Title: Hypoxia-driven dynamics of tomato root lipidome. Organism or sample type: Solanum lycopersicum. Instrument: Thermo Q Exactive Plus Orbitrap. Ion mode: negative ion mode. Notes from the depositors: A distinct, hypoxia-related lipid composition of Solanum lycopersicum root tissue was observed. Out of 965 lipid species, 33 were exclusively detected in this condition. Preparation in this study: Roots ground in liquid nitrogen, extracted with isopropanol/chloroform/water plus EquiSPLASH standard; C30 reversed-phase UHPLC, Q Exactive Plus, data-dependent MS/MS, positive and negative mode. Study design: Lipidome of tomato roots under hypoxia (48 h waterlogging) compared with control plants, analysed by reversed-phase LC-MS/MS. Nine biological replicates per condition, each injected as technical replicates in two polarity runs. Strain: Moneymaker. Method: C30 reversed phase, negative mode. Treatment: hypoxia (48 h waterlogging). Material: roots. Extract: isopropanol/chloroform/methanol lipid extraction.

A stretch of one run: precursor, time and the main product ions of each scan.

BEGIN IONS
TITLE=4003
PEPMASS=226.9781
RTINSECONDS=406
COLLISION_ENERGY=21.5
112.9843 100
70.0432 35
68.9942 5
115.9191 5
158.9737 3
51.0399 3
END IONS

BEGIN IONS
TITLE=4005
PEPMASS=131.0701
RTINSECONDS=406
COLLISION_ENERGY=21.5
113.9249 100
99.9244 41
87.0437 25
131.0703 18
85.0646 9
98.9379 7
65.8914 4
113.9559 4
74.9239 4
59.0125 4
END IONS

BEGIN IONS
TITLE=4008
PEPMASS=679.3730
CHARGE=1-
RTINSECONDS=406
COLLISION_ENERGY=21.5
679.3738 100
158.9745 4
66.0716 2
END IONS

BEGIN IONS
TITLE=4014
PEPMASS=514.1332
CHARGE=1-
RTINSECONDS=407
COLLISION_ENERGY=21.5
99.9244 100
200.8583 93
199.8505 71
355.1585 62
455.0822 13
158.9745 12
258.9011 12
116.9271 10
156.9588 9
115.9192 7
439.0887 5
356.1658 5
231.2805 2
141.9171 2
158.8090 2
END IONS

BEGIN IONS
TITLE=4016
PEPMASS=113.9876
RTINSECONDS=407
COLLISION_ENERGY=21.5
68.9943 100
69.9976 87
97.9299 39
113.9874 17
END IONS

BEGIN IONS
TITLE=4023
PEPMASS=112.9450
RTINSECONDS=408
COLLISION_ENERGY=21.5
68.9942 100
END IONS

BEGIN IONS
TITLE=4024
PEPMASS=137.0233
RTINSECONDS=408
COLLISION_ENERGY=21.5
137.0237 100
93.0332 92
54.0526 11
END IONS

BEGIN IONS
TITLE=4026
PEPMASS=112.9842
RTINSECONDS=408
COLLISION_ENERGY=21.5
68.9943 100
112.9842 9
END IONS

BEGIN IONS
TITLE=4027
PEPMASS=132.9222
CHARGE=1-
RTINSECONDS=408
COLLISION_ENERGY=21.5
115.9194 100
132.9222 20
100.9321 8
116.9196 4
END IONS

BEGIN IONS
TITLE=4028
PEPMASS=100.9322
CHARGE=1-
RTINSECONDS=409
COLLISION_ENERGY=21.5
100.9321 100
99.9244 20
100.9247 16
100.8988 1
END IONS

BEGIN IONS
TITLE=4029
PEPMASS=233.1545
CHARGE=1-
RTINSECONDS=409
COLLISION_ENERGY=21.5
233.1541 100
83.0488 2
61.0310 1
END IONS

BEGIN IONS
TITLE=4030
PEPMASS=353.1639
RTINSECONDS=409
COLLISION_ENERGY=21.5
353.1645 100
114.9328 9
97.9304 1
236.8201 1
309.1769 1
318.1902 1
70.0053 1
260.2309 1
208.0187 1
END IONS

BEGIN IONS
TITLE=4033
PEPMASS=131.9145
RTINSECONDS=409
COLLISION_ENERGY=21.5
115.9194 100
68.9591 10
68.9633 6
100.9322 6
99.9245 6
END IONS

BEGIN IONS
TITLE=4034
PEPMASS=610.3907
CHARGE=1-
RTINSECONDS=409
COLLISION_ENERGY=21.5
355.1584 100
END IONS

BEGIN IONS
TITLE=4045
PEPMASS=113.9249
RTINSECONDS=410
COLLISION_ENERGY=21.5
113.9249 100
68.9943 25
69.9976 21
97.9297 12
81.8963 1
60.0862 1
END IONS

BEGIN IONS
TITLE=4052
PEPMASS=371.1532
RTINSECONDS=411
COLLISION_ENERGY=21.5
371.1531 100
339.1632 34
115.9193 14
195.1018 6
168.1720 3
100.9322 3
151.9251 3
END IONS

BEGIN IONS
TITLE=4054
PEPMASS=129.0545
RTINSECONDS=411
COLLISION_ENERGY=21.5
99.9243 100
85.0281 85
129.0546 68
84.9372 34
108.1383 32
END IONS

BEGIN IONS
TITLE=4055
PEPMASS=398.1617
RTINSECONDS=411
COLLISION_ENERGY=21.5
68.9328 100
68.9371 47
353.1628 40
97.9297 28
142.9278 17
113.9247 13
98.9379 8
224.1171 6
117.9042 5
122.9752 5
162.1504 5
95.0000 5
END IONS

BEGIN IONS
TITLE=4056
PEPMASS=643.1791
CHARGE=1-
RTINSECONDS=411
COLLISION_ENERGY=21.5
158.9745 100
115.9193 40
100.9322 20
604.5012 5
END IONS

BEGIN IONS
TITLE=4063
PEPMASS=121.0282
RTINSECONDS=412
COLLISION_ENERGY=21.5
121.0282 100
94.0283 4
END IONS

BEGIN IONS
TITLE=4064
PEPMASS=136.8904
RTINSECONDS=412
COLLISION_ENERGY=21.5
136.8906 100
93.0331 12
109.9568 2
END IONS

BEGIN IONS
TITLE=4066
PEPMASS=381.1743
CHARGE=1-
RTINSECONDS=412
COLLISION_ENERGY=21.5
381.1740 100
68.9744 15
116.9274 7
68.9786 3
337.1840 1
99.9245 1
115.9193 1
267.8002 1
198.1608 1
156.8459 1
END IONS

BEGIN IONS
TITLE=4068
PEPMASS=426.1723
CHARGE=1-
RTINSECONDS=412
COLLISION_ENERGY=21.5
381.1744 100
99.9244 65
144.9223 41
115.9194 34
100.9322 21
162.0545 3
412.2098 3
63.0854 3
372.7201 3
END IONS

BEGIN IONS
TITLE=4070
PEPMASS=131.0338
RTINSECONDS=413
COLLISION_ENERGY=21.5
113.9250 100
99.9242 26
87.0436 21
85.0644 14
70.9958 13
131.0336 10
70.9915 10
56.9076 4
END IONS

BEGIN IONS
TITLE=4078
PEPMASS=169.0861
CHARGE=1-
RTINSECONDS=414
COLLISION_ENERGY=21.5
125.0959 100
169.0863 40
69.9062 36
125.0590 10
71.0486 10
69.9104 9
97.0644 7
126.0994 5
END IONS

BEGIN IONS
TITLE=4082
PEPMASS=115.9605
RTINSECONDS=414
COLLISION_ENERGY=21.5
99.9243 100
69.0464 53
115.9567 5
END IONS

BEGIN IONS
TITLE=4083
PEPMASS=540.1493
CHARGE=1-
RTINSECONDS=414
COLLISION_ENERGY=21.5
99.9243 100
200.8579 95
199.8504 66
381.1730 52
258.9007 16
158.9746 14
156.9582 12
514.2844 11
246.0355 10
64.9266 9
63.9458 9
END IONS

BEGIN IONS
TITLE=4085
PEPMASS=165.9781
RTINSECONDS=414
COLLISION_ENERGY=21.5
165.9781 100
70.9040 16
70.9081 9
62.0006 3
END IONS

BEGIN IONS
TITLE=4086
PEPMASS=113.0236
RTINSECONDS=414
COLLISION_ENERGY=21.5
68.9943 100
END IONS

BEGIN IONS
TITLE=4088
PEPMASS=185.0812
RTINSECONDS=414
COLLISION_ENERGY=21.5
141.0909 100
185.0813 75
156.8935 58
140.8988 39
125.0956 15
97.0645 13
84.0281 9
73.1005 8
63.0192 8
END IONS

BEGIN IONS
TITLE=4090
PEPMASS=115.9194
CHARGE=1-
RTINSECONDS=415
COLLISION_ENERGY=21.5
115.9194 100
99.9243 11
END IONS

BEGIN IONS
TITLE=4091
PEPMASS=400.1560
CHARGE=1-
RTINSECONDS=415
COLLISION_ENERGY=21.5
355.1586 100
99.9243 49
115.9194 37
144.9222 34
118.9229 11
100.9322 11
281.7872 5
116.9275 4
92.0831 4
383.8557 4
END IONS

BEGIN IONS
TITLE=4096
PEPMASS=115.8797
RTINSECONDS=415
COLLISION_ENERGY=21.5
99.9243 100
115.8816 5
END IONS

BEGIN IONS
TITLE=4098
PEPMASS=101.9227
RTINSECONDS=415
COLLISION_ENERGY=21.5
99.9244 100
101.9227 55
END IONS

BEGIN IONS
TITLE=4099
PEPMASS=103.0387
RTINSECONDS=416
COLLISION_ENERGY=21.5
57.0331 100
100.9244 91
103.0387 50
99.9245 33
END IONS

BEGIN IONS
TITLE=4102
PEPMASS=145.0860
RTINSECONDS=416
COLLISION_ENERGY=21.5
115.9194 100
100.9322 75
116.9194 10
69.8838 8
101.9323 7
99.9244 7
116.9272 4
101.0595 3
83.0488 3
69.8880 3
145.0858 2
END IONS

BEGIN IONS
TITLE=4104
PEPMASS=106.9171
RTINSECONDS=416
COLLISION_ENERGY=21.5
106.9170 100
71.1675 77
89.9244 41
71.1722 40
71.1754 31
65.9970 24
59.8055 21
80.6334 21
END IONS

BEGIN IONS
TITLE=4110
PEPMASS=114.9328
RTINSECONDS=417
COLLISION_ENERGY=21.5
114.9327 100
99.9243 78
68.9942 13
97.9300 10
71.0488 2
END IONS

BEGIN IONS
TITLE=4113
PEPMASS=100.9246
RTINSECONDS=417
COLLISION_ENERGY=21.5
100.9321 100
99.9243 31
100.9246 28
100.8993 1
END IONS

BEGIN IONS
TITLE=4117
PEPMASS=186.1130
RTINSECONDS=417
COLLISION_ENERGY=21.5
186.1127 100
125.0958 65
158.8924 13
142.8975 10
99.9245 5
125.0596 5
104.9068 4
END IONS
